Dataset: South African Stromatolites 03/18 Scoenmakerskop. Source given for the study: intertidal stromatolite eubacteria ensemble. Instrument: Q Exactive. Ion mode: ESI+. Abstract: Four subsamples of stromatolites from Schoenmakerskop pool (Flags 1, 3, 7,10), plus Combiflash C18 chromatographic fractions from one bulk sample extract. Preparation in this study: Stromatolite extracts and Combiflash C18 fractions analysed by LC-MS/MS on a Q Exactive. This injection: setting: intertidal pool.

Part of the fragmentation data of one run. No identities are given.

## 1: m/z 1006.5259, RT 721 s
MZ  I(rel)
91.9060  3
513.1764  7
525.2151  19
555.1902  9
601.2302  100
628.2184  5
660.2436  17
879.5186  6

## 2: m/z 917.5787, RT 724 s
MZ  I(rel)
104.0605  6
199.9863  6
465.2286  25
479.2398  9
480.2527  9
491.2100  9
497.4402  7
503.2442  88
521.2532  33
533.9205  7
547.2332  12
551.2698  7
552.2712  26
560.3900  7
565.2471  61
570.0135  8
579.2613  87
580.2687  15
606.2476  7
607.2587  30
639.2827  100
799.5506  7
885.5566  35
917.5740  55

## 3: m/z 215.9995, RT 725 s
MZ  I(rel)
87.9772  100
123.0811  4
173.9890  60
175.0336  4

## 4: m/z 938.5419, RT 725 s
MZ  I(rel)
469.1878  4
513.1776  12
525.2148  22
555.1876  9
586.2074  4
601.2302  100
628.2141  3
660.2448  12
879.5289  5

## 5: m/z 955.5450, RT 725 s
MZ  I(rel)
91.9020  8
91.9071  7
161.0373  4
513.1767  50
523.1570  49
525.1794  9
530.2120  6
550.1876  4
551.1914  13
555.1878  100
568.1924  6
572.1901  38
573.2017  7
583.2211  11
595.1812  14
617.2219  18
627.2102  100
645.2197  49
659.2385  5
677.2455  59

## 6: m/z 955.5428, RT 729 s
MZ  I(rel)
84.9403  3
91.9032  8
138.0412  4
513.1793  43
523.1561  35
530.2178  7
551.1944  11
554.1868  5
555.1885  100
572.1897  35
573.2003  8
583.2158  9
595.1814  8
596.2065  4
599.2138  4
617.2267  10
627.2102  88
645.2214  57
677.2477  47
955.5447  5

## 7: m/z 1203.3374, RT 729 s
MZ  I(rel)
91.0575  50
114.0736  5
149.0453  18
167.0555  48
221.0851  22
225.0425  45
226.0436  14
227.0225  9
239.0956  65
240.0964  14
247.7630  5
268.9790  6
281.0528  11
283.0288  5
285.0099  28
286.0090  9
299.0622  100
300.0622  34
303.0201  5
323.9598  6
327.1966  5
344.9775  12
355.0709  43
356.0719  17
359.0282  48
360.0299  18
373.0820  6
381.8335  5
415.0339  6
429.0897  17
430.0916  15
542.7748  5
1026.3708  6

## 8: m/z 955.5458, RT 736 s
MZ  I(rel)
84.0018  4
95.0855  5
180.0937  4
319.0051  4
386.0427  4
489.1161  4
513.1769  43
523.1569  45
551.1956  14
555.1882  100
558.2222  4
572.1923  30
573.1984  7
583.2234  7
594.7320  5
595.1799  10
599.2180  5
609.1988  14
617.2249  7
627.2098  83
645.2204  42
677.2463  46
774.8698  4

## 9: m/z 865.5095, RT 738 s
MZ  I(rel)
112.8800  3
171.8775  3
238.7878  4
414.1678  3
439.1501  3
469.1899  6
470.1910  10
488.7181  3
513.1813  6
514.1788  13
525.2141  100
543.2260  61
586.2051  10
587.2141  68

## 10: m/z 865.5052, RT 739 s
MZ  I(rel)
417.7566  4
442.2009  5
470.1947  8
491.9832  4
514.1793  12
525.2140  100
543.2255  63
586.1957  5
587.2138  70
622.3942  4
736.8838  4
807.4506  4
833.2839  5

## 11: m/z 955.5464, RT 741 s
MZ  I(rel)
181.0465  5
226.0057  5
269.2243  5
513.1774  39
523.1612  44
530.2167  6
551.1974  7
555.1882  100
559.2187  8
572.1896  26
583.2234  5
609.1989  15
617.2226  6
627.1172  8
627.2101  87
645.2244  45
677.2490  32
823.2360  6

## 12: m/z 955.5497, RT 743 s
MZ  I(rel)
117.9270  4
157.1830  5
355.9924  5
513.1763  50
523.1597  44
551.1970  14
555.1879  100
559.2171  7
572.1923  33
573.1971  9
583.2235  7
601.2399  10
609.1996  9
627.2112  79
645.2231  45
677.2451  42
955.5616  9

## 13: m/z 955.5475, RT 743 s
MZ  I(rel)
95.0847  5
170.9060  5
275.8863  5
295.2771  7
363.6813  6
385.8184  6
510.1471  5
513.1778  57
523.1586  43
551.2024  15
555.1899  100
572.1920  35
573.1993  9
601.2394  7
617.2271  8
627.2093  83
645.2242  49
677.2535  47

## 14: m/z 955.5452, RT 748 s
MZ  I(rel)
91.9009  5
91.9057  17
269.9337  6
351.9734  7
513.1776  58
523.1581  43
542.6188  7
555.1888  100
572.1918  39
617.2145  8
627.2092  94
628.4294  7
645.2212  46
677.2468  28
747.3083  8

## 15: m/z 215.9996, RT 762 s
MZ  I(rel)
87.9772  100
123.0805  4
173.9889  62
175.0336  4

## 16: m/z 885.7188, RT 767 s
MZ  I(rel)
81.0702  9
91.9051  10
95.0854  10
109.1012  4
123.0665  4
308.0990  5
455.7012  5
495.7393  4
587.4686  5
615.5005  13
616.2452  5
626.5073  5
629.4739  13
646.6295  5
885.7153  100

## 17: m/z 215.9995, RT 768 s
MZ  I(rel)
87.9772  100
111.1168  3
121.1022  4
123.0808  5
173.9889  70
175.0346  4

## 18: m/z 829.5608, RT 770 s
MZ  I(rel)
117.0665  4
240.7485  6
332.1706  5
435.2245  7
460.2246  8
460.8106  6
463.2157  14
477.2272  10
533.2556  86
550.2579  36
551.2664  100
688.9290  6
728.8634  5
829.5603  71

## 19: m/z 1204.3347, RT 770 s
MZ  I(rel)
91.0575  87
98.9347  6
114.0739  9
149.0451  26
167.0557  66
168.0562  6
220.1327  7
221.0851  18
225.0431  52
226.0449  9
227.0215  9
227.0418  8
239.0954  91
240.0963  22
241.0943  6
281.0521  10
285.0102  26
286.0130  6
299.0621  100
300.0630  30
301.0593  28
342.9997  6
344.9768  18
346.9742  8
355.0699  49
356.0701  25
357.0671  19
359.0286  52
360.0293  24
361.0280  16
415.0383  9
429.0899  24
430.0905  12
431.0887  10
595.8160  7
645.4153  8

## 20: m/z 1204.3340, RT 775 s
MZ  I(rel)
91.0575  83
101.0696  7
114.0739  9
149.0451  18
167.0555  61
168.0568  8
181.8343  6
205.0432  6
221.0850  21
225.0429  58
226.0440  14
227.0209  8
239.0954  92
240.0954  21
241.0930  8
277.2869  6
281.0526  10
285.0102  41
299.0627  100
300.0618  34
301.0600  22
344.9763  12
355.0697  44
357.0686  11
359.0293  41
360.0290  14
361.0265  13
415.0374  9
416.0405  12
417.0358  8
429.0873  11
430.0884  9
431.0866  8
515.7376  6
912.6252  7
1064.2258  6

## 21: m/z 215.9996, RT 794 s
MZ  I(rel)
87.9772  100
123.0805  5
173.9888  67
175.0346  4

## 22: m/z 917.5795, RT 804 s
MZ  I(rel)
264.8601  6
352.9916  5
473.3875  5
515.2526  7
519.2388  6
527.0144  6
545.2579  7
561.2507  37
565.2443  9
574.2241  8
579.2632  11
589.2449  29
621.2701  100
623.2485  16
638.2729  8
639.2823  27
754.8513  5
856.3561  6
899.5645  8
917.5687  11

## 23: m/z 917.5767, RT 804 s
MZ  I(rel)
94.0440  5
124.1672  4
185.9815  5
350.8875  5
500.2259  8
503.2428  7
515.2521  6
545.2543  9
561.2508  36
589.2443  23
621.2722  100
623.2493  17
639.2806  38
871.7498  5
899.5654  16
917.5656  7

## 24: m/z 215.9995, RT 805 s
MZ  I(rel)
87.9771  100
101.0606  3
173.9886  70
175.0348  5

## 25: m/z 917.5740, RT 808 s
MZ  I(rel)
75.9007  5
91.9026  6
115.8916  6
150.9211  6
160.8552  5
167.1512  5
305.7498  5
320.3011  5
361.9830  6
489.2228  8
500.2231  8
503.2398  11
530.2270  9
545.2542  7
561.2490  32
565.2355  7
579.2595  11
587.5878  6
589.2430  30
604.9722  6
621.2722  100
623.2479  17
636.1708  7
639.2849  33
885.3018  8
885.5403  7
899.5674  13

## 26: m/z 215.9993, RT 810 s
MZ  I(rel)
87.9771  100
91.9042  5
121.1011  4
123.0803  5
173.9889  67
175.0344  4

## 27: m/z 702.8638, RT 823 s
MZ  I(rel)
90.9767  47
158.9643  62
226.9517  100
294.9386  5
362.9267  16
430.9155  5
